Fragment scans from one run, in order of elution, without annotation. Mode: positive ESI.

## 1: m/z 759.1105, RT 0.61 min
121.0664 <124> 138.0900 <457> 139.0935 <89> 183.0108 <52> 196.0553 <72> 225.0455 <47> 248.0528 <74> 262.7059 <102> 279.0782 <65> 295.0906 <77> 316.0413 <47> 351.9501 <42> 352.9501 <52> 354.0506 <62> 393.9773 <60> 413.9857 <45> 437.9803 <45> 526.0185 <50> 539.9922 <55> 541.5681 <65> 542.0927 <67> 547.0131 <57> 558.0325 <127> 569.9792 <57> 598.5565 <50> 619.5541 <52> 621.9525 <45> 622.0335 <1000> 623.0305 <156> 648.4709 <52> 693.1279 <45> 719.8892 <50> 721.9348 <57> 727.0172 <60> 731.9175 <55> 739.9390 <55>

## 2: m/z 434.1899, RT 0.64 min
101.1056 <50> 111.0449 <58> 123.0468 <55> 169.0908 <52> 170.1304 <31> 175.0771 <61> 197.0685 <45> 201.0704 <32> 215.0834 <37> 215.1794 <50> 222.0038 <37> 225.0304 <39> 235.0530 <61> 240.1713 <44> 244.1943 <34> 266.0995 <68> 270.8951 <40> 288.0769 <39> 303.0506 <53> 312.8227 <34> 315.0505 <50> 316.9948 <31> 339.9276 <47> 346.9736 <58> 349.1411 <55> 350.2162 <58> 369.3259 <61> 374.1763 <32> 387.4296 <42> 389.1765 <42> 394.1698 <39> 415.1522 <40> 416.1938 <44> 418.0262 <34> 432.1598 <31> 434.1934 <1000>

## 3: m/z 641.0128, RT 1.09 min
125.9883 <440> 244.0529 <373> 252.0315 <347> 285.9984 <400> 295.0525 <387> 329.0279 <347> 377.1526 <400> 379.0851 <347> 385.9190 <240> 436.8387 <373> 465.7579 <267> 472.1663 <320> 501.9881 <280> 502.8737 <227> 510.9399 <320> 511.9557 <333> 525.3044 <333> 526.9627 <320> 540.0018 <253> 544.8644 <267> 562.0226 <307> 573.3126 <307> 578.9878 <320> 597.1937 <240> 602.0191 <1000> 616.8905 <213> 634.9608 <240>

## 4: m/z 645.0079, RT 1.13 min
241.9978 <129> 252.9503 <187> 274.9364 <129> 329.0270 <110> 353.1042 <135> 356.8053 <103> 395.9706 <174> 401.7102 <316> 408.9445 <232> 410.1003 <129> 438.1970 <129> 475.7342 <123> 487.0432 <110> 497.9519 <123> 539.0078 <129> 545.9977 <123> 582.8911 <103> 606.0581 <155> 622.0244 <471> 637.9573 <110> 641.4695 <129> 642.2432 <123> 645.0164 <1000>

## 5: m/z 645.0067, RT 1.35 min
187.9789 <804> 204.0858 <634> 258.8863 <683> 326.9256 <683> 354.9850 <561> 373.8893 <561> 390.8857 <439> 394.4715 <902> 418.0088 <537> 426.9942 <634> 440.9745 <1000> 462.9237 <415> 474.7605 <585> 501.9838 <561> 539.7341 <634> 587.7447 <415> 596.9147 <488> 637.4745 <463>

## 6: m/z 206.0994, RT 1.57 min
84.9605 <34> 102.9608 <37> 115.0563 <41> 118.0629 <126> 132.0838 <22> 135.0928 <37> 140.0041 <44> 142.0614 <58> 143.0777 <38> 144.0415 <29> 144.0821 <126> 145.0854 <35> 146.0347 <31> 146.0582 <345> 147.0634 <79> 151.0137 <31> 159.0931 <53> 164.9019 <37> 170.0570 <45> 171.0590 <25> 188.0705 <1000> 189.0754 <142>

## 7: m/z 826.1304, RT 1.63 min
118.0596 <76> 188.0744 <98> 205.0970 <199> 225.8880 <101> 238.0186 <73> 247.9346 <60> 267.9382 <54> 269.9373 <66> 326.9187 <57> 330.8785 <51> 331.9446 <95> 332.9323 <85> 407.0313 <79> 413.9489 <82> 423.6528 <85> 434.4543 <114> 524.0951 <104> 558.9963 <57> 560.9104 <89> 622.0327 <1000> 623.0352 <136> 637.9213 <70> 685.5344 <76> 707.1500 <63> 709.9042 <66> 736.3030 <57> 804.9268 <51>

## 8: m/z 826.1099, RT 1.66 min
147.0622 <54> 186.9526 <119> 188.0690 <352> 189.0730 <122> 205.0952 <142> 206.0874 <45> 228.9142 <85> 247.9355 <94> 290.9399 <82> 414.9717 <77> 478.9450 <82> 541.0090 <77> 570.0454 <45> 575.9619 <51> 584.2188 <82> 619.0081 <97> 621.9440 <131> 622.0320 <1000> 623.0246 <358> 623.4019 <77> 695.9297 <65> 697.1165 <51> 709.6832 <65> 713.5568 <91> 734.1943 <88> 747.0132 <111> 753.9249 <77>

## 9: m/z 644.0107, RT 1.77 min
182.0846 <55> 194.0798 <57> 198.9556 <48> 204.0278 <39> 219.0779 <46> 348.1101 <46> 356.1193 <64> 421.8966 <76> 436.9262 <37> 455.9848 <53> 467.0853 <64> 477.1044 <55> 498.0065 <53> 503.0712 <46> 516.0278 <37> 547.7669 <46> 578.7381 <73> 582.0079 <39> 602.0211 <78> 602.0750 <55> 613.8858 <53> 640.6663 <103> 641.0049 <112> 641.5076 <89> 644.0109 <1000>

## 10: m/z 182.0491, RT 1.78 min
97.9677 <79> 111.0449 <33> 113.9640 <111> 124.0514 <145> 129.1015 <33> 131.9729 <31> 136.0383 <126> 137.0631 <33> 138.0530 <141> 140.9768 <31> 141.9597 <33> 148.0482 <25> 155.9791 <31> 157.9682 <31> 158.9726 <31> 159.9698 <160> 163.8876 <22> 164.0340 <1000> 165.0346 <47> 165.0594 <26> 177.9812 <59>

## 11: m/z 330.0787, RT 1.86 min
86.0957 <87> 135.1024 <49> 140.0447 <41> 145.0315 <36> 185.1597 <41> 192.0685 <54> 192.9741 <37> 193.0163 <37> 193.0742 <51> 194.0371 <43> 194.0789 <40> 196.0409 <66> 209.0723 <203> 222.0374 <36> 226.1341 <44> 227.0255 <43> 236.8386 <68> 236.9899 <53> 237.0689 <66> 240.0251 <47> 241.0067 <39> 249.0668 <272> 263.7277 <36> 265.0572 <217> 283.0746 <58> 292.1089 <43> 293.0550 <913> 294.0605 <401> 297.1486 <40> 311.0217 <66> 311.0653 <1000> 312.0724 <200> 312.1279 <51> 318.1808 <49> 328.2003 <39> 330.0824 <235>

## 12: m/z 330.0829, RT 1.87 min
97.8743 <25> 135.0236 <18> 154.0554 <20> 178.9569 <21> 180.0696 <16> 181.0740 <29> 185.1628 <23> 192.0701 <72> 193.0773 <66> 194.0530 <16> 196.0393 <38> 199.1856 <17> 203.0048 <16> 205.0781 <26> 209.0726 <34> 211.2359 <28> 213.1623 <35> 224.0338 <24> 227.1773 <20> 231.0508 <16> 237.0691 <43> 239.1530 <19> 241.8493 <18> 247.8188 <15> 249.0680 <189> 250.0691 <32> 265.0598 <259> 267.0790 <32> 277.0763 <15> 280.0355 <15> 283.0752 <20> 293.0550 <529> 294.0606 <131> 311.0674 <1000> 312.0676 <107> 330.0807 <183>

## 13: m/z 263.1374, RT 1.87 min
86.0992 <56> 126.0657 <19> 143.0923 <30> 145.0565 <39> 155.9848 <25> 156.1095 <33> 162.0909 <28> 176.0660 <50> 185.0246 <18> 188.1019 <27> 193.0647 <22> 202.1112 <15> 203.0022 <23> 203.0185 <28> 216.1277 <27> 219.0351 <21> 247.0762 <20> 261.1313 <1000> 263.1351 <337>

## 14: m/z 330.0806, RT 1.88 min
140.0485 <16> 167.0539 <13> 168.0435 <26> 170.0562 <15> 181.0784 <16> 192.0667 <41> 193.0721 <38> 196.0387 <41> 205.0721 <12> 209.0687 <44> 209.9574 <12> 210.0769 <16> 220.0608 <13> 221.0726 <33> 224.0356 <29> 237.0687 <30> 249.0661 <130> 250.0706 <39> 265.0605 <190> 266.0636 <25> 267.0801 <16> 283.0728 <17> 293.0570 <765> 294.0609 <120> 311.0662 <1000> 312.0708 <141> 313.0761 <30> 330.0806 <142>

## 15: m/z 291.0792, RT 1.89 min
80.9487 <79> 129.0496 <96> 133.0206 <82> 137.0605 <69> 142.0828 <93> 162.0144 <72> 175.0856 <62> 177.0461 <172> 178.9905 <62> 181.0331 <124> 189.0445 <69> 189.0951 <72> 195.0559 <113> 200.1409 <79> 205.0396 <65> 217.0953 <76> 221.0066 <62> 225.0621 <62> 233.0812 <103> 236.1142 <65> 248.8813 <113> 249.0391 <168> 251.0801 <96> 271.1096 <69> 272.0587 <76> 287.0630 <65> 289.0915 <1000> 289.1347 <103> 291.0772 <749>

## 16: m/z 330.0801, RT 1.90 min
85.9276 <10> 133.0369 <12> 166.0515 <13> 168.0459 <15> 180.0416 <24> 181.0732 <18> 192.0663 <58> 193.0745 <56> 196.0396 <19> 197.0412 <20> 208.0466 <20> 209.0708 <53> 221.0711 <51> 222.0738 <12> 224.0344 <35> 237.0673 <16> 249.0680 <131> 250.0650 <34> 265.0623 <229> 266.0665 <32> 267.0751 <40> 283.0724 <33> 284.2881 <11> 293.0556 <872> 294.0581 <190> 309.3170 <11> 311.0667 <1000> 312.0694 <171> 313.0706 <40> 316.1118 <12> 328.1134 <11> 330.0796 <161>

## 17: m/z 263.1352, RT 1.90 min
86.0968 <32> 118.0424 <19> 120.0823 <13> 136.0055 <11> 145.9907 <12> 169.0868 <18> 205.0236 <14> 206.0159 <24> 213.9696 <11> 255.9139 <11> 257.0344 <26> 259.0292 <12> 261.1309 <1000>

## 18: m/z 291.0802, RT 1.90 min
81.0714 <80> 131.0506 <107> 139.0064 <113> 141.9569 <87> 152.0711 <80> 153.0204 <73> 160.0332 <63> 177.0435 <80> 177.0763 <93> 191.1788 <57> 195.0606 <53> 204.0189 <117> 205.0120 <83> 207.0509 <77> 221.0732 <153> 231.0781 <83> 233.0793 <77> 239.0807 <107> 246.1574 <117> 251.0879 <83> 265.0995 <57> 274.1766 <113> 275.1239 <87> 279.9994 <93> 283.0740 <130> 289.0524 <70> 289.0934 <433> 291.0809 <1000>

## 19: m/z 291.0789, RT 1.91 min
110.0972 <70> 122.0208 <55> 133.0135 <57> 134.0653 <68> 136.0395 <65> 144.0703 <52> 144.1182 <63> 146.1156 <57> 156.0779 <63> 158.9657 <99> 161.0618 <63> 177.0417 <63> 187.1090 <60> 189.0429 <57> 192.0030 <57> 195.0493 <84> 204.0060 <76> 205.0426 <84> 207.0628 <57> 221.0719 <230> 225.0627 <73> 225.1041 <65> 231.0852 <73> 237.0356 <76> 239.0770 <94> 243.1131 <57> 243.9149 <70> 257.0584 <65> 265.0947 <73> 268.0983 <65> 271.0444 <86> 279.0282 <102> 289.0199 <65> 289.0906 <896> 289.1484 <78> 291.0816 <1000>

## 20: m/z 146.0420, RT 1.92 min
100.0300 <130> 100.9909 <83> 101.0057 <93> 118.0658 <157> 125.0322 <227> 126.0433 <1000> 133.0285 <139> 135.0498 <384> 142.0300 <167> 146.0437 <667>

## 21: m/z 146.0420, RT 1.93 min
98.9869 <136> 104.0268 <170> 120.0781 <108> 126.0433 <1000> 129.0296 <153> 130.0885 <136> 133.0346 <341> 134.0303 <403> 134.9652 <136> 135.0510 <136> 143.0419 <182> 146.0437 <636>

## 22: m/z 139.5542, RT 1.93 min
83.0466 <140> 126.0453 <1000> 126.9631 <173> 127.0458 <201> 135.0486 <570> 136.0475 <240>

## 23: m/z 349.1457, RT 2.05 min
89.0577 <61> 141.0924 <138> 157.0695 <106> 159.0943 <74> 165.0335 <77> 166.0900 <128> 168.0688 <87> 188.0864 <83> 200.0678 <70> 202.1051 <54> 211.9936 <77> 213.1023 <122> 215.0394 <96> 221.0920 <96> 225.0611 <96> 227.1957 <74> 229.0683 <54> 243.1670 <90> 244.0920 <74> 246.1163 <58> 252.0214 <64> 253.0345 <93> 258.1176 <93> 259.1064 <93> 263.1394 <87> 275.1132 <250> 292.1293 <96> 293.1842 <90> 329.1323 <61> 331.1258 <103> 331.1499 <109> 334.1719 <87> 347.0889 <58> 347.1179 <70> 349.1497 <1000>

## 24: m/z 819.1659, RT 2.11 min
190.0193 <46> 208.0282 <168> 209.0345 <31> 218.0458 <21> 226.0396 <146> 227.0413 <22> 244.0520 <24> 252.0197 <63> 270.0301 <127> 271.0340 <24> 288.0374 <46> 289.0530 <26> 325.0513 <29> 359.0955 <42> 361.0702 <62> 367.0586 <39> 368.0633 <22> 385.0720 <277> 386.0761 <53> 403.0809 <202> 404.0855 <89> 429.0606 <180> 430.0614 <40> 431.0655 <20> 447.0182 <17> 447.0717 <1000> 448.0736 <240> 449.0849 <35> 451.0565 <21> 455.7160 <17> 465.0813 <39> 470.0863 <30> 525.6442 <17> 624.1088 <340> 625.1212 <176> 649.9921 <19>

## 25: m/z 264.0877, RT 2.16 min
77.0386 <38> 84.0421 <50> 94.0725 <41> 120.0433 <29> 120.0786 <220> 129.0580 <31> 132.0103 <35> 146.0627 <45> 153.0507 <34> 158.0595 <176> 159.0609 <37> 159.1194 <26> 160.0737 <43> 174.0945 <41> 178.0472 <31> 187.0730 <29> 192.0561 <57> 202.0514 <262> 203.0437 <32> 205.0853 <44> 216.1546 <25> 219.1433 <29> 222.0159 <60> 236.9068 <25> 245.2800 <50> 246.0764 <1000> 247.0853 <85> 264.0875 <315>

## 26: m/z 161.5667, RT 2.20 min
87.0395 <67> 89.0574 <47> 98.9716 <61> 108.9543 <59> 113.0347 <123> 114.0371 <98> 115.0526 <50> 117.0378 <162> 119.0049 <156> 126.0273 <64> 126.0450 <265> 133.0872 <50> 134.0130 <87> 135.0504 <215> 137.0162 <73> 139.0528 <1000> 143.0086 <75> 145.0192 <187> 148.0574 <821> 153.0021 <64> 154.0514 <81> 158.9548 <67>

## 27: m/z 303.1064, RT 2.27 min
121.0663 <161> 132.1015 <94> 147.0454 <139> 167.0829 <222> 169.0791 <100> 175.0020 <156> 176.0268 <144> 179.0659 <144> 184.0609 <89> 189.0290 <94> 189.0573 <111> 193.0988 <111> 194.9848 <161> 197.0179 <111> 214.1324 <167> 218.0768 <133> 221.0224 <161> 221.0930 <178> 223.0672 <228> 224.0761 <156> 254.1081 <161> 260.9421 <217> 261.1864 <150> 273.0328 <122> 273.9937 <117> 283.0663 <111> 286.0948 <133> 287.1881 <156> 293.0590 <178> 301.1409 <383> 301.1956 <167> 303.1041 <1000>

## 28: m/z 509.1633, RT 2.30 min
86.0962 <84> 121.0761 <53> 137.0604 <61> 154.9848 <127> 160.0360 <61> 193.0444 <58> 195.0624 <140> 197.0425 <95> 206.9816 <58> 209.0414 <84> 223.9905 <61> 234.1060 <63> 236.1010 <79> 245.1692 <63> 266.1501 <63> 287.1464 <63> 295.0791 <58> 303.9682 <58> 317.0853 <61> 317.1661 <92> 349.1896 <69> 357.1309 <71> 368.1170 <58> 390.1877 <58> 409.4814 <71> 415.2279 <58> 428.6583 <95> 451.0618 <58> 453.1341 <82> 475.2700 <82> 492.1308 <55> 493.2220 <90> 497.0062 <77> 506.2852 <55> 507.2462 <127> 509.1663 <1000>

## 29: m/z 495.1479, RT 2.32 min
119.0837 <48> 142.9378 <43> 162.0660 <69> 167.0621 <69> 172.9531 <45> 181.0467 <43> 209.0900 <58> 229.1093 <52> 231.0967 <45> 238.0792 <50> 245.9385 <56> 254.0918 <52> 283.1673 <56> 292.1676 <69> 297.1174 <52> 310.1714 <48> 313.0666 <50> 333.0876 <50> 335.1173 <43> 337.0439 <69> 345.0929 <48> 349.1798 <63> 353.0151 <50> 375.1942 <125> 376.1967 <100> 386.0563 <48> 397.7817 <48> 409.0912 <52> 413.1676 <52> 417.2122 <50> 446.1480 <45> 460.1982 <48> 462.1459 <65> 477.5382 <54> 478.1478 <58> 495.1493 <1000>

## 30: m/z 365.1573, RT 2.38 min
305.1574 <84> 306.1617 <11> 363.1625 <1000> 365.1581 <256>

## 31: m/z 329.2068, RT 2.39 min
87.0435 <44> 89.0592 <981> 90.0623 <59> 91.0654 <13> 107.0700 <23> 117.0935 <10> 131.0718 <19> 133.0858 <1000> 134.0891 <87> 135.0933 <14> 151.0955 <14> 175.0974 <13> 177.1124 <367> 178.1165 <47> 195.1216 <17> 221.1381 <90> 222.1415 <23> 239.1491 <81> 265.1682 <19> 283.1770 <93> 284.1770 <18> 309.1950 <21> 327.2012 <913> 329.2031 <18>

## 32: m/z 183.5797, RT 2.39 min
74.9760 <35> 97.9680 <102> 98.9729 <44> 113.0384 <54> 115.9789 <42> 124.9882 <56> 125.9960 <52> 126.0213 <71> 127.9863 <41> 131.9729 <60> 139.0514 <158> 141.9542 <52> 145.0175 <100> 147.9342 <56> 148.0554 <311> 150.0533 <54> 159.9569 <42> 161.0159 <114> 161.0650 <1000> 162.0618 <58> 163.0300 <207> 163.1287 <35> 164.0265 <75> 168.0648 <37> 181.0392 <81>

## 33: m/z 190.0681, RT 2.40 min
89.0598 <43> 115.0091 <30> 117.0424 <25> 117.0969 <26> 126.0423 <32> 133.0619 <24> 135.0502 <73> 139.0541 <125> 145.0157 <29> 148.0559 <131> 152.0595 <121> 160.9857 <19> 161.0651 <487> 163.0296 <51> 167.9737 <20> 168.0560 <37> 176.0398 <28> 177.0439 <19> 178.9989 <31> 181.0351 <29> 188.1049 <26> 190.0689 <1000>

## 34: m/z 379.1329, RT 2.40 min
95.9056 <22> 151.0248 <26> 162.0569 <33> 163.0297 <55> 169.0966 <20> 172.0839 <20> 182.1281 <25> 189.0436 <44> 205.0520 <22> 207.0530 <87> 221.0692 <26> 225.0691 <67> 229.1061 <23> 229.1452 <29> 231.9475 <22> 239.0694 <22> 251.0821 <43> 265.0971 <26> 274.1303 <24> 277.0913 <49> 291.1159 <21> 295.0965 <53> 316.6636 <26> 319.1346 <131> 320.1410 <54> 321.1207 <57> 322.1271 <35> 324.2047 <27> 339.0233 <22> 347.1714 <29> 361.0821 <21> 361.1258 <22> 369.1027 <23> 377.0138 <26> 377.1406 <1000> 379.1304 <818>

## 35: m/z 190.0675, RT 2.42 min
119.0022 <37> 122.0445 <44> 132.9812 <26> 137.9813 <23> 138.9831 <23> 139.0508 <65> 145.0114 <24> 146.0374 <32> 148.0594 <95> 155.0459 <26> 158.9720 <32> 160.1022 <19> 160.8170 <21> 161.0305 <33> 161.0654 <151> 162.0670 <36> 163.0282 <17> 167.9736 <37> 168.0611 <49> 170.0538 <34> 170.9167 <19> 190.0673 <1000>

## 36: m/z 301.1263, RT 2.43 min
86.0968 <39> 121.0826 <23> 132.0926 <22> 133.0834 <25> 140.1445 <32> 143.1214 <30> 157.1277 <29> 160.0765 <29> 166.0883 <29> 171.0628 <27> 171.1170 <25> 179.0854 <20> 184.0644 <26> 185.1324 <27> 191.0232 <29> 191.0726 <22> 192.0553 <23> 195.0940 <33> 203.1301 <20> 214.8816 <20> 222.0777 <30> 229.1596 <21> 230.0281 <23> 235.2527 <20> 236.9918 <28> 239.0780 <28> 241.1320 <33> 247.2570 <29> 255.1106 <36> 283.1048 <32> 283.1688 <52> 289.1519 <35> 299.0957 <22> 299.1596 <25> 299.1902 <37> 301.1255 <1000>

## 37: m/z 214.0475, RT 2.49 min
84.9570 <76> 86.0943 <56> 120.9850 <42> 123.0804 <40> 130.0856 <64> 181.0833 <64> 186.0248 <40> 189.0441 <72> 190.0903 <50> 212.0788 <36> 214.0482 <1000>

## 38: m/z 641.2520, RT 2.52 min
89.0597 <154> 133.0859 <167> 156.0111 <127> 157.0125 <11> 177.1109 <83> 221.1392 <12> 271.0327 <120> 272.0289 <12> 273.0279 <15> 283.1760 <20> 327.2036 <11> 371.2274 <1000> 372.2316 <168> 373.2318 <21>

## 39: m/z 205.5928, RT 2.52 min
84.9118 <39> 93.0565 <28> 100.9916 <25> 104.0272 <30> 107.0856 <26> 108.0411 <26> 117.0413 <25> 117.9740 <30> 124.0266 <25> 126.0448 <51> 137.0117 <25> 139.0514 <257> 145.0175 <145> 148.0575 <36> 148.1093 <23> 160.0516 <31> 161.0652 <593> 161.1108 <24> 162.0683 <83> 163.0290 <247> 163.0619 <38> 173.0282 <22> 181.0407 <123> 183.0784 <1000> 184.0794 <73> 189.0445 <111>

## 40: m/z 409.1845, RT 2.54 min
349.1845 <112> 350.1861 <21> 407.1892 <1000> 409.1862 <104>

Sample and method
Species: Homo sapiens
Mass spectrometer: maXis
Study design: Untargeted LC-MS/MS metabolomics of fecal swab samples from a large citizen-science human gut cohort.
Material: feces
Clinical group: unhealthy (not otherwise specified)
Extract: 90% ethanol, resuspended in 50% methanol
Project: AmericanGut3K dataset
Keywords: Fecal
MassIVE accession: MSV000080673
